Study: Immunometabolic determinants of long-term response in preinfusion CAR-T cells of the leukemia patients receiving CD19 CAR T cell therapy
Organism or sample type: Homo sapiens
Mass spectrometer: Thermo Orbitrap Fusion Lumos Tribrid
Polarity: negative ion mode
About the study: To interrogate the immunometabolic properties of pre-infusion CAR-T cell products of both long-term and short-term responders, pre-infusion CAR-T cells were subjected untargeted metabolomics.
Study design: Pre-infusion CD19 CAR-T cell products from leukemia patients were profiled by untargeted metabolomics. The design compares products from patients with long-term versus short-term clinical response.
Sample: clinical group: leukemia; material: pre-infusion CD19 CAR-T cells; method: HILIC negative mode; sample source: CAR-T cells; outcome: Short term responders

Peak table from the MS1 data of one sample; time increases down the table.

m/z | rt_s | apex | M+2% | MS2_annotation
248.9732 | 2 | 1.9e7 | - |
114.9342 | 3 | 1.6e6 | - |
161.9136 | 3 | 1.4e6 | - |
191.0198 | 3 | 6.0e5 | - | Citric acid, C6H8O7 [M-H]-
94.9807 | 3 | 4.0e5 | - |
116.9330 | 3 | 3.9e5 | - |
123.9021 | 3 | 3.5e5 | - |
158.9391 | 3 | 1.3e7 | - |
159.9392 | 3 | 1.7e6 | - |
134.8947 | 3 | 1.0e6 | - |
112.9992 | 3 | 5.4e5 | - |
87.0087 | 3 | 5.2e5 | - |
75.0087 | 3 | 4.2e5 | - |
202.0605 | 3 | 3.3e5 | - |
116.9334 | 4 | 6.7e5 | - |
156.9447 | 4 | 6.0e5 | - |
72.9931 | 4 | 4.5e5 | - |
256.9610 | 5 | 5.2e5 | - |
196.9947 | 5 | 3.4e5 | - |
114.9363 | 6 | 5.4e5 | - |
155.0018 | 6 | 1.2e6 | - |
119.0170 | 6 | 7.7e5 | - |
115.0401 | 6 | 6.6e5 | - |
114.0197 | 6 | 3.6e5 | - |
134.0473 | 7 | 8.6e5 | - | Adenine, C5H5N5 [M-H]-
100.0040 | 7 | 7.3e5 | - |
85.0043 | 8 | 3.3e6 | - | C2HN2O2-
121.0295 | 8 | 6.2e5 | - |
101.0244 | 8 | 7.1e5 | - | C4H5O3-
129.0558 | 9 | 4.0e5 | - | C6H9O3-
93.0094 | 10 | 3.3e5 | - |
87.0088 | 11 | 5.8e5 | - |
232.9246 | 14 | 9.2e5 | - |
202.0894 | 14 | 4.4e5 | - |
89.0244 | 15 | 4.4e5 | - | C3H5O3-
85.0043 | 15 | 3.7e6 | - | C2HN2O2-
115.0401 | 15 | 6.8e5 | - |
75.0087 | 15 | 6.4e5 | - |
93.0094 | 15 | 4.9e5 | - |
213.0555 | 15 | 3.7e5 | - |
112.9992 | 16 | 5.2e5 | - |
87.0088 | 19 | 5.2e5 | - |
112.9992 | 19 | 4.5e5 | - |
202.0898 | 20 | 5.4e5 | - |
93.0094 | 22 | 4.3e5 | - |
72.9931 | 22 | 3.6e5 | - |
94.9807 | 23 | 3.2e5 | - |
93.0094 | 24 | 3.6e5 | - |
134.8947 | 25 | 5.9e5 | - |
135.9451 | 25 | 4.7e6 | - |
115.0401 | 25 | 5.3e5 | - |
114.9363 | 25 | 5.0e5 | - |
137.9405 | 26 | 1.8e6 | - |
87.0088 | 29 | 4.6e5 | - |
121.0295 | 29 | 3.6e5 | - |
202.0896 | 29 | 4.6e5 | - |
85.0043 | 30 | 2.1e6 | - |
146.9660 | 31 | 5.0e5 | - |
121.0295 | 32 | 3.7e5 | - |
89.0244 | 33 | 4.2e5 | - |
85.0044 | 34 | 2.2e6 | - | C2HN2O2-
115.0401 | 36 | 4.7e5 | - |
298.9426 | 38 | 3.3e7 | 4 |
112.9992 | 38 | 4.0e5 | - |
85.0044 | 38 | 2.2e6 | - | C2HN2O2-
75.0087 | 38 | 5.0e5 | - |
93.0094 | 38 | 3.7e5 | - |
115.0401 | 39 | 4.3e5 | - |
98.9491 | 39 | 2.0e6 | - |
100.9461 | 39 | 6.4e5 | - |
87.0088 | 40 | 3.9e5 | - |
119.0170 | 40 | 6.0e5 | - |
239.0672 | 41 | 1.1e6 | - | C10H11N2O5-
202.0900 | 41 | 5.4e5 | - |
119.0350 | 41 | 4.5e5 | - | C4H7O4-
182.9886 | 41 | 3.3e5 | - | C3HF6O2-
119.0170 | 42 | 5.9e5 | - |
112.9857 | 43 | 8.2e6 | - |
249.0225 | 43 | 6.4e5 | - |
93.0094 | 44 | 4.2e5 | - |
435.9576 | 44 | 3.3e5 | - |
134.8947 | 45 | 5.1e5 | - |
421.2268 | 46 | 4.7e5 | - | C20H37O7S-
121.0295 | 46 | 3.5e5 | - |
100.9461 | 47 | 6.0e5 | - |
115.0400 | 47 | 4.3e5 | - |
89.0244 | 47 | 4.0e5 | - | C3H5O3-
112.9992 | 47 | 3.7e5 | - |
473.2826 | 47 | 1.3e6 | 5 |
119.0170 | 47 | 5.9e5 | - |
265.1477 | 49 | 1.9e6 | 4 |
695.3130 | 50 | 9.7e5 | 9 |
399.1236 | 50 | 3.3e5 | - |
115.0037 | 51 | 3.9e5 | - |
116.9342 | 51 | 3.5e5 | - |
250.1447 | 51 | 3.7e5 | - |
233.1546 | 53 | 4.2e5 | - |
416.0221 | 53 | 9.8e5 | - |
313.0784 | 53 | 4.5e5 | 14 |
115.0401 | 53 | 4.3e5 | - |
290.9686 | 53 | 4.3e5 | - |
93.0095 | 53 | 3.7e5 | - |
129.0557 | 53 | 3.5e5 | - | C6H9O3-
134.8947 | 54 | 4.0e5 | - |
239.0596 | 54 | 2.3e6 | - | C8H15O6S-
223.0282 | 54 | 2.0e6 | - |
172.9579 | 55 | 1.2e6 | - |
116.9343 | 55 | 3.3e5 | - |
417.3224 | 55 | 6.2e6 | 4 |
393.2779 | 55 | 9.2e5 | 28 |
119.0350 | 55 | 6.1e5 | - |
339.1998 | 56 | 1.2e7 | 3 |
260.1286 | 56 | 6.8e5 | - |
202.4720 | 56 | 4.8e5 | - |
112.9992 | 56 | 3.9e5 | - |
201.6814 | 56 | 3.6e5 | - |
202.0900 | 56 | 2.4e6 | - |
202.0931 | 56 | 1.6e6 | - |
114.9363 | 56 | 8.7e5 | - |
129.0194 | 56 | 3.9e5 | - |
311.1686 | 57 | 8.2e7 | 4 | C17H27O3S-
325.1842 | 57 | 4.6e7 | 4 |
283.2643 | 57 | 1.2e7 | 2 |
281.2487 | 57 | 8.0e6 | - |
329.2487 | 57 | 3.4e6 | - | C22H34O2 [M-H]-
331.2644 | 57 | 3.3e6 | - |
305.2488 | 57 | 3.0e6 | - |
307.2644 | 57 | 1.7e6 | - |
309.2801 | 57 | 1.2e6 | - |
333.2801 | 57 | 7.6e5 | - |
417.2108 | 57 | 7.0e5 | - |
202.0548 | 57 | 5.3e5 | - |
297.1530 | 58 | 5.7e7 | 4 | C16H25O3S-
287.9940 | 58 | 1.4e7 | - |
389.2911 | 58 | 6.9e6 | 4 |
303.2331 | 58 | 5.4e6 | - | FA 20:4, C20H32O2 [M-H]-
255.2330 | 58 | 4.3e6 | - |
202.0644 | 58 | 3.9e6 | - |
327.2330 | 58 | 2.4e6 | - |
202.0580 | 58 | 1.9e6 | - |
202.0612 | 58 | 1.7e6 | - |
279.2330 | 58 | 1.2e6 | - |
365.3426 | 58 | 1.2e6 | - |
201.9986 | 58 | 1.1e6 | - |
201.6851 | 58 | 9.3e5 | - |
323.1687 | 58 | 8.7e5 | 26 |
365.2465 | 58 | 8.1e5 | 26 |
183.0119 | 58 | 8.0e5 | - |
98.9491 | 58 | 8.0e5 | - |
285.9998 | 58 | 7.6e5 | - |
301.2174 | 58 | 4.6e5 | - |
431.3018 | 58 | 4.0e5 | - |
201.0714 | 58 | 3.4e5 | - |
337.1846 | 58 | 3.3e5 | - |
112.9857 | 58 | 1.3e7 | - |
202.0962 | 58 | 1.3e6 | - |
309.1532 | 58 | 8.7e5 | - |
202.1025 | 58 | 6.0e5 | - |
202.4759 | 58 | 4.3e5 | - |
295.1376 | 58 | 3.4e5 | - |
473.2182 | 59 | 5.4e5 | - |
165.0409 | 59 | 4.0e5 | - |
98.9491 | 60 | 7.7e5 | - |
213.9637 | 60 | 7.4e5 | - | C7H4NO3S2-
297.2434 | 60 | 7.0e5 | - |
138.0197 | 60 | 5.4e5 | - |
277.1842 | 60 | 3.8e5 | - |
118.9270 | 60 | 3.4e5 | - |
134.0473 | 61 | 6.4e5 | - | Adenine, C5H5N5 [M-H]-
269.2122 | 61 | 4.7e5 | - |
144.9599 | 61 | 3.2e5 | - |
293.1758 | 61 | 4.1e6 | - |
236.1054 | 61 | 1.4e6 | - |
221.1546 | 61 | 1.1e6 | - |
121.0296 | 61 | 9.6e5 | - |
277.1445 | 61 | 9.1e5 | - |
445.1999 | 61 | 8.2e5 | - |
271.2278 | 61 | 6.8e5 | - |
299.2591 | 61 | 6.0e5 | - |
135.0452 | 61 | 4.8e5 | - |
242.1761 | 62 | 1.2e6 | - | C13H24NO3-
115.0401 | 62 | 4.6e5 | - | C5H7O3-
171.1027 | 62 | 4.6e5 | - |
228.1604 | 62 | 4.5e5 | - |
232.9753 | 62 | 4.4e5 | - |
463.3281 | 62 | 4.0e5 | - |
146.9084 | 62 | 3.8e5 | - |
748.5275 | 62 | 3.7e5 | - |
722.5141 | 62 | 3.4e5 | 19 |
341.9660 | 62 | 3.3e5 | - |
87.0088 | 63 | 4.3e5 | - |
75.0087 | 64 | 6.9e5 | - |
89.0244 | 64 | 5.9e5 | - | C3H5O3-
112.9992 | 64 | 4.4e5 | - |
93.0094 | 64 | 3.4e5 | - |
115.0401 | 65 | 5.7e5 | - | C5H7O3-
101.0244 | 65 | 4.4e5 | - |
132.9234 | 65 | 4.8e5 | - |
87.0087 | 65 | 4.1e5 | - |
134.0472 | 67 | 1.1e6 | - | Adenine, C5H5N5 [M-H]-
134.8946 | 67 | 5.4e5 | - |
111.0200 | 67 | 3.2e5 | - |
121.0295 | 68 | 3.6e5 | - |
290.9686 | 68 | 6.3e5 | - |
132.9234 | 68 | 6.1e5 | - |
116.9285 | 69 | 3.0e6 | - |
141.0169 | 70 | 7.5e5 | - |
179.0381 | 70 | 3.9e5 | - |
100.9336 | 71 | 3.7e6 | - |
130.9442 | 71 | 2.6e6 | - |
115.9207 | 71 | 1.7e6 | - |
119.0170 | 71 | 1.1e6 | 4 |
132.9234 | 71 | 6.9e5 | - |
101.9338 | 71 | 4.3e5 | - |
263.9397 | 71 | 3.5e5 | 20 |
172.9578 | 72 | 6.5e5 | - |
196.9947 | 72 | 4.3e5 | - |
94.9806 | 72 | 4.2e5 | - |
155.0018 | 72 | 1.4e6 | 3 |
232.9246 | 72 | 9.8e5 | - |
202.0900 | 72 | 5.0e5 | - |
134.0472 | 73 | 6.8e5 | - |
256.9610 | 73 | 5.2e5 | - |
82.9541 | 75 | 1.2e6 | - |
124.9914 | 75 | 4.9e5 | - | C2H5O4S-
135.9453 | 75 | 4.2e6 | - |
121.0295 | 75 | 5.4e5 | - |
84.9512 | 75 | 4.7e5 | - |
116.9285 | 76 | 5.2e6 | - |
248.9731 | 76 | 1.7e6 | - |
117.9287 | 76 | 6.3e5 | - |
124.9914 | 77 | 5.3e5 | - | C2H5O4S-
124.9914 | 78 | 5.6e5 | - | C2H5O4S-
110.9758 | 85 | 5.2e5 | - |
161.9136 | 86 | 5.5e5 | - |
171.0121 | 86 | 5.1e5 | - |
115.0036 | 86 | 3.4e5 | - |
293.1758 | 87 | 7.7e5 | - | C17H25O4-
129.0193 | 87 | 3.3e5 | - | C5H5O4-
112.9857 | 88 | 8.5e6 | - |
134.0472 | 90 | 5.0e5 | - | C5H5N5 [M-H]-
202.0900 | 90 | 4.3e5 | - |
75.0087 | 90 | 3.3e5 | - |
146.9660 | 92 | 9.8e5 | - |
134.8947 | 93 | 4.5e5 | - |
115.0036 | 94 | 3.8e5 | - |
75.0087 | 95 | 3.5e5 | - |
121.0295 | 96 | 3.2e5 | - |
83.0250 | 96 | 4.4e5 | - |
87.0087 | 97 | 3.5e5 | - |
115.0400 | 97 | 3.3e5 | - |
129.0194 | 99 | 4.1e5 | - | C5H5O4-
115.0037 | 99 | 3.5e5 | - |
134.0472 | 100 | 5.3e5 | - |
116.9285 | 101 | 4.7e6 | - |
134.8947 | 101 | 4.3e5 | - |
87.0087 | 101 | 3.6e5 | - |
89.0244 | 101 | 3.4e5 | - | C3H5O3-
112.9857 | 104 | 8.3e6 | - |
202.0899 | 104 | 4.3e5 | - |
115.0036 | 104 | 3.5e5 | - |
75.0087 | 106 | 4.1e5 | - |
129.0194 | 108 | 3.7e5 | - | C5H5O4-
115.0400 | 108 | 3.5e5 | - |
132.0762 | 110 | 3.9e5 | - |
115.0400 | 110 | 3.6e5 | - |
133.9918 | 113 | 5.6e5 | - |
129.0194 | 113 | 3.7e5 | - | C5H5O4-
75.0087 | 113 | 4.0e5 | - |
87.0087 | 113 | 3.5e5 | - |
158.9391 | 114 | 4.3e6 | - |
83.0251 | 114 | 1.1e6 | - |
159.9392 | 114 | 5.3e5 | - |
115.0036 | 114 | 3.3e5 | - |
134.0472 | 115 | 5.3e5 | - |
115.0400 | 116 | 3.6e5 | - |
134.0472 | 117 | 5.0e5 | - |
135.9451 | 119 | 5.6e6 | - |
137.9405 | 120 | 2.2e6 | - |
155.0018 | 120 | 1.1e6 | - |
134.0472 | 122 | 5.2e5 | - |
134.0472 | 124 | 5.3e5 | - |
129.0557 | 124 | 5.0e5 | - | C6H9O3-
121.0295 | 124 | 4.0e5 | - |
119.0170 | 125 | 6.8e5 | - |
87.0087 | 125 | 3.4e5 | - |
134.0472 | 129 | 4.9e5 | - |
119.0170 | 130 | 6.5e5 | - |
115.0400 | 130 | 3.5e5 | - |
129.0193 | 131 | 3.3e5 | - | C5H5O4-
75.0087 | 132 | 3.8e5 | - |
202.0897 | 133 | 4.3e5 | - |
129.0194 | 133 | 3.3e5 | - | C5H5O4-
119.0170 | 136 | 6.6e5 | - |
288.9956 | 137 | 2.3e6 | - |
75.0087 | 137 | 3.9e5 | - |
89.0244 | 137 | 3.2e5 | - |
112.9857 | 138 | 8.6e6 | - |
115.0400 | 138 | 3.6e5 | - |
111.0201 | 139 | 1.1e6 | - |
134.0472 | 139 | 5.4e5 | - | C5H5N5 [M-H]-
134.0472 | 140 | 5.5e5 | - | Adenine, C5H5N5 [M-H]-
202.0899 | 144 | 4.7e5 | - |
182.9886 | 145 | 3.6e5 | - | C3HF6O2-
121.0295 | 148 | 3.3e5 | - |
134.0472 | 156 | 5.3e5 | - | Adenine, C5H5N5 [M-H]-
121.0295 | 156 | 3.6e5 | - |
78.9188 | 158 | 1.3e6 | - |
112.9857 | 159 | 8.0e6 | - |
115.0400 | 160 | 3.4e5 | - |
116.9285 | 162 | 3.4e6 | - |
202.0643 | 162 | 4.8e5 | - |
202.0900 | 162 | 4.2e5 | - |
115.0400 | 163 | 3.7e5 | - |
80.9168 | 166 | 1.5e6 | - |
75.0087 | 166 | 3.6e5 | - |
116.9285 | 166 | 3.4e6 | - |
78.9189 | 166 | 1.4e6 | - |
75.0087 | 169 | 3.6e5 | - |
202.0895 | 170 | 3.4e5 | - |
78.9188 | 170 | 1.3e6 | - |
80.9169 | 172 | 1.3e6 | - |
115.0400 | 173 | 3.4e5 | - |
78.9188 | 174 | 1.3e6 | - |
116.9285 | 175 | 3.4e6 | - |
80.9168 | 175 | 1.4e6 | - |
202.0898 | 175 | 4.3e5 | - |
75.0087 | 176 | 3.6e5 | - |
115.0400 | 177 | 3.6e5 | - |
78.9188 | 179 | 1.2e6 | - |
115.0400 | 180 | 3.4e5 | - |
121.0295 | 181 | 3.9e5 | - |
75.0087 | 181 | 3.7e5 | - |
85.0044 | 183 | 1.7e6 | - | C2HN2O2-
116.9285 | 185 | 3.0e6 | - |
165.0192 | 185 | 3.6e5 | - | C8H5O4-
112.9857 | 186 | 7.7e6 | - |
114.9363 | 186 | 5.9e5 | - |
202.0900 | 188 | 5.1e5 | - |
101.0244 | 189 | 3.9e5 | - | C4H5O3-
115.0400 | 191 | 3.4e5 | - |
75.0087 | 200 | 3.7e5 | - |
85.0044 | 201 | 1.5e6 | - |
121.0299 | 201 | 3.3e5 | - |
112.9856 | 202 | 6.6e6 | - |
115.0400 | 204 | 3.4e5 | - |
116.9285 | 204 | 2.4e6 | - |
134.0472 | 204 | 5.7e5 | - | Adenine, C5H5N5 [M-H]-
202.0903 | 205 | 4.7e5 | - |
115.0400 | 205 | 3.2e5 | - |
75.0087 | 207 | 3.8e5 | - |
112.9856 | 208 | 6.5e6 | - |
115.0400 | 209 | 3.3e5 | - |
115.0400 | 211 | 3.2e5 | - |
119.0170 | 213 | 7.7e5 | - |
115.0400 | 213 | 3.3e5 | - |
202.0896 | 218 | 4.1e5 | - |
164.0433 | 221 | 7.7e5 | - |
202.0899 | 225 | 4.4e5 | - |
202.0898 | 231 | 3.5e5 | - |
121.0295 | 232 | 3.5e5 | - |
75.0087 | 235 | 3.7e5 | - |
291.9886 | 238 | 3.2e5 | - |
202.0643 | 239 | 4.3e5 | - |
112.9856 | 240 | 4.4e6 | - |
202.0899 | 242 | 4.3e5 | - |
135.0312 | 242 | 4.3e5 | - | C5H3N4O-
115.0400 | 252 | 3.2e5 | - |
155.0017 | 253 | 9.0e5 | - |
135.0312 | 254 | 1.1e6 | - | C5H3N4O-
202.0899 | 254 | 4.3e5 | - |
122.0840 | 255 | 4.3e5 | - |
87.0087 | 255 | 3.6e5 | - |
202.0612 | 256 | 3.9e5 | - |
121.0295 | 257 | 3.5e5 | - |
234.9757 | 261 | 3.5e5 | - |
134.0472 | 262 | 1.2e6 | - | Adenine, C5H5N5 [M-H]-
155.0017 | 265 | 9.2e5 | - |
135.0312 | 265 | 6.4e5 | - | C5H3N4O-
87.0087 | 265 | 3.8e5 | - |
119.0349 | 265 | 6.0e5 | - |
202.0899 | 265 | 5.2e5 | - |
87.0087 | 268 | 3.9e5 | - |
243.0620 | 275 | 5.2e5 | - |
306.0578 | 279 | 5.1e5 | - | C9H12N3O9-
135.0312 | 281 | 1.7e6 | - | C5H3N4O-
112.9858 | 283 | 2.1e6 | - |
207.0851 | 288 | 1.4e6 | - |
98.0247 | 289 | 3.2e5 | - |
172.9578 | 306 | 7.7e5 | - |
232.9245 | 306 | 7.1e5 | - |
119.0170 | 306 | 5.3e5 | - |
217.0028 | 306 | 4.4e5 | - |
256.9610 | 306 | 3.6e5 | - |
170.8332 | 308 | 6.5e5 | 59 |
168.8362 | 308 | 4.2e5 | - |
255.8221 | 308 | 2.5e6 | - |
257.8190 | 308 | 2.4e6 | - |
259.8160 | 308 | 7.6e5 | - |
245.0930 | 308 | 4.1e5 | - | C13H13N2O3-
